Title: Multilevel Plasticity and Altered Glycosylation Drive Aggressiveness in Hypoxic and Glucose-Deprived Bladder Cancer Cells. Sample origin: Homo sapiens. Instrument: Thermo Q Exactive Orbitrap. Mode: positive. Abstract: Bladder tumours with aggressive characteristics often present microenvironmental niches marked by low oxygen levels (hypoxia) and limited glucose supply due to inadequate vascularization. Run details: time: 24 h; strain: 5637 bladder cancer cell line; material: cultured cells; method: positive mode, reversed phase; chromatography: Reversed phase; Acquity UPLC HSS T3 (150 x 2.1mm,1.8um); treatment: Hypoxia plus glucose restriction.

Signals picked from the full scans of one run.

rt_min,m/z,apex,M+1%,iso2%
6.07,98.5157,9.1e4,-,-
6.07,215.1252,9.1e4,-,-
6.07,164.1071,8.1e4,-,-
6.07,182.9194,7.8e4,-,-
6.09,179.5396,2.0e5,-,-
6.09,223.9884,1.4e5,-,-
6.09,155.0010,8.5e4,-,-
6.09,127.9540,8.1e4,-,-
6.09,173.9294,6.4e4,-,-
6.11,149.0714,1.5e5,-,-
6.11,155.0415,1.4e5,-,-
6.11,82.0198,7.1e4,-,-
6.11,141.1274,6.7e4,-,-
6.11,316.3209,6.7e4,-,-
6.13,313.9463,8.7e4,-,-
6.13,192.0619,7.2e4,-,-
6.15,200.9958,2.7e5,-,-
6.15,209.1536,2.0e5,-,-
6.15,96.9724,1.8e5,-,-
6.15,243.0838,1.3e5,-,-
6.15,241.0681,7.0e4,-,-
6.17,372.3105,1.5e5,-,-
6.17,415.2113,1.4e5,-,-
6.17,225.0293,1.3e5,-,-
6.17,105.4925,1.3e5,-,-
6.17,239.1642,9.7e4,-,-
6.17,102.0070,9.2e4,-,-
6.17,129.1275,7.8e4,-,-
6.19,302.3052,1.7e5,-,-
6.19,401.8741,1.0e5,-,-
6.19,302.9138,8.6e4,-,-
6.21,162.9736,7.5e4,-,-
6.21,108.0448,7.4e4,-,-
6.21,140.4883,7.3e4,-,-
6.21,74.0330,6.1e4,-,-
6.21,219.1127,5.7e4,-,-
6.24,136.0050,1.1e5,-,-
6.24,206.1175,8.6e4,-,-
6.24,211.1329,8.0e4,-,-
6.24,174.1852,5.8e4,-,-
6.26,83.5177,1.3e5,-,-
6.26,304.2996,9.5e4,-,-
6.28,333.1097,3.3e5,-,-
6.28,152.0361,2.7e5,-,-
6.28,295.1539,2.4e5,-,-
6.28,350.9868,1.9e5,-,-
6.28,348.9898,1.8e5,-,-
6.28,301.1618,1.7e5,-,-
6.28,198.9784,1.6e5,-,-
6.28,366.9609,1.1e5,-,-
6.28,89.5103,1.0e5,-,-
6.28,125.9912,6.6e4,-,-
6.28,153.9984,6.3e4,-,-
6.28,124.0759,6.0e4,-,-
6.28,99.0446,5.1e4,-,-
6.30,251.0000,2.6e5,-,-
6.30,252.9971,1.8e5,-,-
6.30,364.9637,1.2e5,-,-
6.32,154.9837,1.1e5,-,-
6.32,154.9848,1.1e5,-,-
6.32,98.9846,1.1e5,-,-
6.32,255.1954,1.0e5,-,-
6.32,113.9598,9.4e4,-,-
6.36,99.0142,3.1e5,-,-
6.36,135.9802,1.9e5,-,-
6.36,136.0649,1.9e5,-,-
6.36,115.9643,1.8e5,-,-
6.36,154.9398,1.1e5,-,-
6.36,171.9594,1.1e5,-,-
6.36,113.9322,1.0e5,-,-
6.36,413.2661,6.8e4,-,-
6.38,98.5158,1.1e5,-,-
6.38,295.9684,9.5e4,-,-
6.38,195.1744,7.0e4,-,-
6.38,175.1117,5.5e4,-,-
6.40,125.9488,8.5e4,-,-
6.40,125.9909,8.3e4,-,-
6.40,186.1854,8.1e4,-,-
6.40,130.4920,6.7e4,-,-
6.40,188.9577,6.0e4,-,-
6.42,103.0394,1.8e5,-,-
6.42,179.1179,9.8e4,-,-
6.42,154.9669,8.2e4,-,-
6.42,159.1167,7.7e4,-,-
6.42,90.5035,5.4e4,-,-
6.42,313.9609,5.4e4,-,-
6.42,84.0609,5.1e4,-,-
6.45,104.0308,2.6e5,-,-
6.45,301.1044,1.6e5,-,-
6.45,138.0278,1.1e5,-,-
6.45,342.1909,9.8e4,-,-
6.45,225.1094,9.2e4,-,-
6.45,83.0862,6.2e4,-,-
6.45,215.1643,6.2e4,-,-
6.47,398.3263,1.9e5,-,-
6.47,113.9695,8.8e4,-,-
6.47,190.1225,6.8e4,-,-
6.47,324.2169,6.2e4,-,-
6.47,392.2879,6.0e4,-,-
6.47,253.1799,5.3e4,-,-
